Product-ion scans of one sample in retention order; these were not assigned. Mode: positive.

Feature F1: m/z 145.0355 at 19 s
**STRONG** 122.0194
**MEDIUM** 55.9350 / 59.9410 / 113.9639 / 115.9543 / 128.9509
**WEAK** 70.9584 / 71.9299 / 72.9375 / 75.9358 / 84.9600 / 86.0602 / 88.9687 / 90.9477 / 93.9462 / 97.0079 / 100.9674 / 104.0087 / 116.9618 / 117.9699 / 118.9675 / 121.9663 / 129.9531 / 130.9819 / 131.9743 / 132.9573 / 133.9649 / 134.9725

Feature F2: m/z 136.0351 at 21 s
**STRONG** 122.0194
**MEDIUM** 55.9350 / 99.0035 / 113.0191 / 126.9556 / 136.0347
**WEAK** 53.9397 / 71.9296 / 72.9375 / 76.9332 / 78.9974 / 86.9734 / 89.9400 / 90.9481 / 91.0544 / 94.9440 / 97.0079 / 104.0089 / 107.9506 / 108.9585 / 111.0233 / 117.9598 / 123.0231 / 125.9613

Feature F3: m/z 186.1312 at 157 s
**STRONG** 61.0110 / 163.1153 / 163.9406
**MEDIUM** 55.9350 / 75.0264 / 77.0056 / 79.0213 / 84.9600 / 90.9479 / 93.0369 / 95.0160 / 105.9349 / 107.0524 / 113.9639 / 123.9458 / 128.9505 / 135.9456 / 136.9534 / 145.1045 / 146.9617 / 181.9510
**WEAK** 62.9903 / 72.9376 / 88.9685 / 118.9428 / 141.9590 / 164.1160 / 181.1258

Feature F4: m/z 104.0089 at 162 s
**STRONG** 97.0078
**MEDIUM** 60.9870 / 78.9974 / 99.0034
**WEAK** 53.0392 / 56.9654 / 58.0658 / 62.9295 / 84.9601 / 95.0491 / 99.0123

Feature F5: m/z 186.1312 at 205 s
**STRONG** 93.0368 / 163.1151
**MEDIUM** 61.0109 / 75.0264 / 77.0057 / 79.0213 / 95.0160 / 107.0524 / 145.1044
**WEAK** 55.9350 / 62.9902 / 74.0968 / 81.0006 / 83.0857 / 90.9481 / 96.9953 / 105.9351 / 121.0681 / 123.9455 / 127.0939 / 128.9509 / 135.0837 / 146.9616 / 163.9404 / 164.1174 / 181.1254 / 181.9511 / 186.1302

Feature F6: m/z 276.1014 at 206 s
**STRONG** 168.9910 / 184.9857 / 253.0848
**MEDIUM** 175.0011 / 207.9725 / 208.8835 / 226.8945 / 276.1014
**WEAK** 84.9600 / 91.8687 / 156.9915 / 166.9461

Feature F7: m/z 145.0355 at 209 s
**STRONG** 122.0194
**MEDIUM** 61.0110 / 79.0213
**WEAK** 55.9349 / 62.9902 / 75.0264 / 77.0057 / 78.9973 / 81.0004 / 84.9600 / 90.9477 / 93.0369 / 95.0161 / 97.0078 / 104.0087 / 117.0704 / 121.9663 / 123.0226 / 145.0356

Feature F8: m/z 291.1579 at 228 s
**STRONG** 121.1020 / 123.0807 / 233.1151 / 235.1308 / 275.1624
**MEDIUM** 149.9397

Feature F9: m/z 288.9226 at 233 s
**STRONG** 90.9768 / 171.0142
**MEDIUM** 153.0036 / 155.0188 / 175.0016 / 183.1745 / 220.9351 / 221.1031 / 239.1135 / 243.1003
**WEAK** 57.0705 / 67.0545 / 89.9751 / 95.0497 / 114.0766 / 161.0318 / 198.9359 / 223.1175 / 256.8022 / 266.1167 / 270.2430

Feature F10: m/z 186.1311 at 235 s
**STRONG** 163.1151
**MEDIUM** 61.0109 / 75.0264 / 77.0057 / 79.0213 / 93.0368 / 95.0160 / 107.0524 / 145.1044
**WEAK** 55.9350 / 62.9902 / 67.0547 / 71.0860 / 74.0967 / 81.0005 / 83.0857 / 89.0418 / 96.9952 / 105.9347 / 117.0732 / 121.0682 / 127.0939 / 135.0841 / 146.1071 / 163.9408 / 164.1175 / 181.1258 / 186.1305

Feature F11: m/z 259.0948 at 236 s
**STRONG** 194.9410 / 212.9515 / 217.9569
**MEDIUM** 166.9459 / 235.9684 / 259.0946
**WEAK** 81.0700 / 91.8698 / 152.9297 / 167.9465 / 168.9254 / 170.9410 / 175.9460 / 176.9305 / 184.9569 / 186.9357 / 188.9525 / 195.9415 / 202.9669 / 213.9525 / 218.9583 / 219.0137 / 231.1493 / 237.0243 / 255.0353

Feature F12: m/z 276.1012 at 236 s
**STRONG** 168.9910 / 184.9859 / 253.0851
**MEDIUM** 170.9701 / 175.0018 / 276.1016
**WEAK** 93.9826 / 96.1319 / 156.9914 / 166.9459 / 184.9572 / 187.0023 / 189.9627 / 254.0858

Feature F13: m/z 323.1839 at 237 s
**STRONG** 323.1836
**MEDIUM** 305.1730
**WEAK** 75.0466 / 119.0493 / 123.0809 / 209.0787 / 235.1311 / 249.0051 / 294.8072

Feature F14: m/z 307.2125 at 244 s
**STRONG** 171.0141
**MEDIUM** 153.0037 / 155.0196 / 221.1031 / 223.1181 / 239.1134
**WEAK** 63.0788 / 67.0602 / 71.8923 / 94.1302 / 113.0596 / 144.9338 / 231.9094 / 235.0593 / 247.1340 / 280.2075

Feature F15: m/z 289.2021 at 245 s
**STRONG** 171.0142
**MEDIUM** 90.9768 / 153.0038 / 155.0191 / 175.0018 / 220.9348 / 239.1129
**WEAK** 57.0357 / 80.9475 / 106.0862 / 114.9531 / 137.0085 / 183.1747 / 201.1253 / 221.1024 / 223.1173 / 243.1001 / 266.1168

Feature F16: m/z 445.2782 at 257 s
**STRONG** 445.2770
**MEDIUM** 59.0497 / 104.9830 / 117.0912
**WEAK** 53.0406 / 73.0221 / 112.0992 / 302.7473 / 404.2977

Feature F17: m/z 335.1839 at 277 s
**STRONG** 335.1825
**MEDIUM** 143.0759 / 267.0977 / 277.1421

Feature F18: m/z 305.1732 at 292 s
**STRONG** 305.1731
**WEAK** 76.0153 / 144.8614 / 179.1755 / 189.8438

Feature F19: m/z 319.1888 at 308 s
**STRONG** 319.1883
**MEDIUM** 256.2637 / 261.1462
**WEAK** 53.9853 / 59.0384 / 83.0864 / 91.0541 / 212.2360 / 257.2676 / 273.0541

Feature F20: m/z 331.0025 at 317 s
**STRONG** 98.9844
**MEDIUM** 176.9890
**WEAK** 64.9777 / 69.0703 / 171.0144 / 174.9923 / 285.9985 / 305.7322 / 321.3455

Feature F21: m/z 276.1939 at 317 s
**STRONG** 276.1938
**WEAK** 57.0703 / 85.1014 / 91.8665 / 93.0700 / 161.0968 / 165.9391 / 230.9577 / 235.1684 / 262.3279

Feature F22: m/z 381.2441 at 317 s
**STRONG** 381.2429
**WEAK** 112.9654

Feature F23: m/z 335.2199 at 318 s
**STRONG** 335.2192
**MEDIUM** 167.9942
**WEAK** 69.0704 / 99.0442 / 123.0810 / 131.8230 / 168.9963 / 239.0578 / 317.2125

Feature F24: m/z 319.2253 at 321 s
**STRONG** 319.2251
**MEDIUM** 73.0288 / 183.1738

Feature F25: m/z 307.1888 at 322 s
**STRONG** 307.1882
**WEAK** 58.8981 / 83.0859 / 95.0860 / 171.0134 / 248.1765

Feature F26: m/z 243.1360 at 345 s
**STRONG** 243.1365
**MEDIUM** 57.0705 / 71.0860 / 73.0109 / 95.0859
**WEAK** 94.0372 / 119.9391

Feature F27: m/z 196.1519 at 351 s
**STRONG** 91.0575 / 173.1359
**MEDIUM** 61.0110 / 73.0472 / 81.0702 / 105.0732 / 107.0524 / 113.9639
**WEAK** 57.0705 / 62.9901 / 72.9375 / 75.0264 / 79.0213 / 81.0004 / 83.0858 / 87.0627 / 89.0419 / 92.0570 / 93.0368 / 95.0162 / 95.0855 / 109.1013 / 117.0732 / 131.9745 / 137.0961 / 145.1046 / 174.1382 / 196.1521

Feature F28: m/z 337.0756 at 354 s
**STRONG** 337.0743
**WEAK** 57.0702 / 64.9780 / 95.0854 / 109.1016 / 123.0418 / 125.0210 / 165.0880 / 221.1141 / 299.0623 / 319.2284

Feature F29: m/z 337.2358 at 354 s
**STRONG** 337.2353
**WEAK** 64.9777 / 67.9938 / 91.8656 / 93.0701 / 125.0214 / 143.0809 / 149.1330 / 191.9501 / 214.9188 / 249.1812 / 260.0768 / 299.0615 / 319.2252

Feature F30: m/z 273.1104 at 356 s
**STRONG** 273.1104
**MEDIUM** 62.0605
**WEAK** 57.0705 / 88.0761 / 134.1571 / 254.2478 / 259.2196 / 265.1838

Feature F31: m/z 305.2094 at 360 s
**STRONG** 305.2092
**MEDIUM** 123.0807 / 199.1699
**WEAK** 90.0182 / 90.9768 / 95.0855 / 180.0290 / 275.7374 / 287.6850

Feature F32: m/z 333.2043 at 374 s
**STRONG** 333.2039
**WEAK** 56.0579 / 57.0706 / 111.0802 / 121.1010 / 138.8533 / 323.1876

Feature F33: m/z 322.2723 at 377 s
**STRONG** 322.2726
**WEAK** 81.0701 / 95.0856 / 104.0089 / 235.1312 / 265.1051 / 299.0625

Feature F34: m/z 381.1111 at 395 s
**STRONG** 123.0415 / 129.0479 / 145.0431 / 304.3149
**MEDIUM** 137.0586 / 285.1464

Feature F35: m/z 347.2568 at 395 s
**STRONG** 347.2563
**WEAK** 74.0095 / 91.8683 / 111.0451 / 123.0427

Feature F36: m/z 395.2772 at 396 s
**STRONG** 395.2775
**WEAK** 59.8980 / 159.9694

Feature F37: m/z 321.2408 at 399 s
**STRONG** 321.2395
**MEDIUM** 299.0616
**WEAK** 67.9721 / 70.0720 / 78.9029 / 86.8672 / 95.0855 / 154.9206 / 281.0518 / 283.0305

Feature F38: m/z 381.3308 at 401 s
**STRONG** 381.3306
**MEDIUM** 129.0479 / 145.0435 / 269.0390
**WEAK** 50.0627 / 57.0703 / 91.8689 / 160.1698 / 209.0798 / 347.2899 / 363.3212 / 379.7001

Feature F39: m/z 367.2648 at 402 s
**STRONG** 367.2655
**MEDIUM** 237.1110
**WEAK** 81.8954 / 82.0567 / 90.9768 / 108.0342 / 123.0418 / 130.1347 / 156.7999

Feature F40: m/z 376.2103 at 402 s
**STRONG** 376.2103
**MEDIUM** 91.8680
**WEAK** 57.0704 / 117.9435 / 203.8017 / 335.1272 / 344.0876

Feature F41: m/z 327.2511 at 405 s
**STRONG** 95.0161 / 327.2480
**MEDIUM** 77.0057
**WEAK** 55.0548 / 57.0705 / 69.0703 / 81.0702 / 83.0858 / 95.0857 / 96.0155 / 97.1014 / 108.0892 / 109.0320 / 109.1007 / 111.1173 / 113.0268 / 117.0366 / 118.0322 / 131.0529 / 135.1172 / 137.8773 / 168.9796 / 173.0989 / 197.0780 / 244.8100 / 262.0540 / 309.2607 / 310.3098

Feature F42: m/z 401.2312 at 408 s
**STRONG** 283.2636 / 401.2303
**MEDIUM** 284.2680
**WEAK** 59.0207 / 59.9748 / 71.0859 / 83.0864 / 108.9952 / 118.0462 / 123.0417 / 137.0583 / 163.1484 / 307.2794 / 324.9424 / 383.2788

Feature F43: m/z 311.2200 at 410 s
**STRONG** 311.2203
**MEDIUM** 95.0158 / 123.0417
**WEAK** 69.0703 / 71.0857 / 81.0704 / 83.0860 / 85.1015 / 95.0855 / 97.1014 / 107.0859 / 109.1015 / 111.1165 / 137.0575 / 179.0697 / 181.0842 / 213.7721 / 216.7547 / 219.8581 / 237.1104

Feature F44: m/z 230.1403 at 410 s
**STRONG** 230.1407
**MEDIUM** 84.9600 / 124.0875
**WEAK** 57.0704 / 58.0656 / 71.0861 / 114.8480 / 174.9011 / 192.9114

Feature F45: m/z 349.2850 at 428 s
**STRONG** 349.2820
**WEAK** 53.0743 / 53.9492 / 57.0704 / 71.0862 / 84.9372 / 118.9599 / 123.1162 / 276.7505

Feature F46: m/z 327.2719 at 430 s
**STRONG** 95.0161
**MEDIUM** 77.0057 / 327.2718
**WEAK** 55.0549 / 57.0704 / 67.0546 / 69.0704 / 71.0607 / 71.0859 / 72.0449 / 79.0213 / 81.0701 / 83.0858 / 89.0710 / 95.0858 / 96.0153 / 97.1014 / 109.0317 / 109.1012 / 111.1170 / 113.0268 / 117.0369 / 118.0320 / 123.0419 / 147.0844 / 161.0995 / 249.2581 / 309.2612

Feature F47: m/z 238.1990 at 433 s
**STRONG** 91.0575 / 133.1045
**MEDIUM** 59.0317 / 73.0472 / 75.0265 / 77.0421 / 93.0370 / 115.0939 / 215.1830
**WEAK** 57.0703 / 61.0109 / 63.0266 / 69.0705 / 71.0860 / 79.0213 / 81.0704 / 83.0858 / 92.0565 / 95.0858 / 105.0731 / 123.0417 / 134.1072 / 151.1154 / 156.1207 / 159.1204 / 168.1389 / 197.1730 / 238.1989

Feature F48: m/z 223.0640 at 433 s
**STRONG** 95.0856 / 109.1014 / 223.0639
**MEDIUM** 52.9106 / 55.0546 / 56.0766 / 57.0700 / 69.0705 / 97.0649 / 107.8938 / 113.9635 / 119.0854 / 119.8845 / 123.1168 / 135.1170 / 150.9493 / 195.9409 / 205.1951

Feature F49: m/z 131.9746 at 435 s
**STRONG** 88.0044 / 122.0195
**MEDIUM** 62.9296 / 72.9375 / 87.0043 / 89.0021 / 90.9034 / 90.9481 / 97.0097 / 98.0072 / 99.0035 / 100.0244 / 113.9638 / 115.9644 / 121.9664 / 131.9741
**WEAK** 71.9298 / 77.9993 / 78.9986 / 89.9401 / 91.0291 / 91.8679 / 100.0116 / 107.9507 / 114.9664 / 116.9722 / 117.9600 / 125.9612

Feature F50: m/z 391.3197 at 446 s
**STRONG** 333.2771 / 391.3211
**MEDIUM** 149.0234
**WEAK** 57.0706 / 64.9780 / 65.9652 / 68.9907 / 71.0861 / 129.9381 / 334.2784

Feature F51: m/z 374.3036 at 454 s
**STRONG** 374.3038
**MEDIUM** 91.0576
**WEAK** 57.9230 / 73.0471 / 74.9706 / 93.0540 / 109.0033 / 129.0572 / 286.0120 / 287.0092 / 288.0080 / 358.0707

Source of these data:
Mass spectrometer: Q Exactive
Run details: method: C18 RP, positive, Q Exactive; run type: blank
Title: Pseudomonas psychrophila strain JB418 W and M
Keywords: bacteria, cheese culture
Accession: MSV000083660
